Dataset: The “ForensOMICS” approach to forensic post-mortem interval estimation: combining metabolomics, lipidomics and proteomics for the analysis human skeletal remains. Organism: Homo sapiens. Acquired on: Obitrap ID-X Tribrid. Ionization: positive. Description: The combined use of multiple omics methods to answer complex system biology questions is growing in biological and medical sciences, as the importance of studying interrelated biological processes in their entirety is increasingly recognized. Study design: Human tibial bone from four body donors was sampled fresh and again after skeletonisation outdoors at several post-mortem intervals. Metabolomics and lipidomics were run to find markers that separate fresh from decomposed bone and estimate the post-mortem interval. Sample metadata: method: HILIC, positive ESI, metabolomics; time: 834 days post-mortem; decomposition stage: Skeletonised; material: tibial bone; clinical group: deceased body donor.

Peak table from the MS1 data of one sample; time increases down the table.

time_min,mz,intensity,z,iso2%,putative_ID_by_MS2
6.67,309.237,7.7e5,-,-,C14H33N2O5+
6.67,199.071,7.3e5,-,-,C8H11N2O4+
6.67,145.097,5.2e5,-,-,
6.67,314.181,4.3e5,1,-,C13H24N5O4+
6.73,127.097,4.6e5,-,-,C5H11N4+
6.76,549.265,1.2e6,-,-,C25H37N6O8+
6.77,453.784,5.9e5,-,-,
6.78,160.107,4.0e5,-,-,C6H14N3O2+
6.79,114.066,8.6e5,1,-,C4H8N3O+
6.79,550.268,3.6e5,-,-,
6.80,137.070,5.6e6,1,-,C7H9N2O+
6.80,471.794,1.0e6,-,-,
6.80,712.328,5.7e5,1,11,
6.80,303.883,5.1e5,-,-,
6.80,145.097,4.4e5,-,-,
6.80,520.331,3.8e5,1,-,
6.81,151.086,5.9e5,1,-,C8H11N2O+
6.81,432.279,5.8e5,-,-,
6.81,476.305,5.6e5,1,-,
6.81,388.254,5.1e5,1,-,
6.81,493.228,4.8e5,1,-,
6.85,154.108,2.0e6,1,-,C6H12N5+
6.93,157.108,4.2e5,-,-,C6H13N4O+
7.00,112.050,5.0e5,-,-,Cytosine; C4H5N3O [M+H]+
7.01,178.143,8.0e5,1,-,
7.01,132.113,5.9e5,-,-,
7.07,494.810,1.8e6,-,-,
7.08,115.086,5.8e5,1,-,C5H11N2O+
7.20,173.139,8.1e5,1,-,C7H17N4O+
7.30,118.097,1.4e6,1,-,C4H12N3O+
7.32,570.711,3.8e5,-,-,
7.34,116.081,1.0e7,1,-,C4H10N3O+
7.34,141.077,1.0e6,1,-,C5H9N4O+
7.38,115.086,3.6e5,-,-,C5H11N2O+
7.43,129.102,6.7e5,1,-,C6H13N2O+
7.48,159.124,1.6e6,-,-,C6H15N4O+
7.48,146.092,8.9e5,1,-,C5H12N3O2+
7.50,303.883,7.2e5,-,-,
7.50,184.985,3.6e5,-,-,
7.53,215.138,4.4e5,1,-,
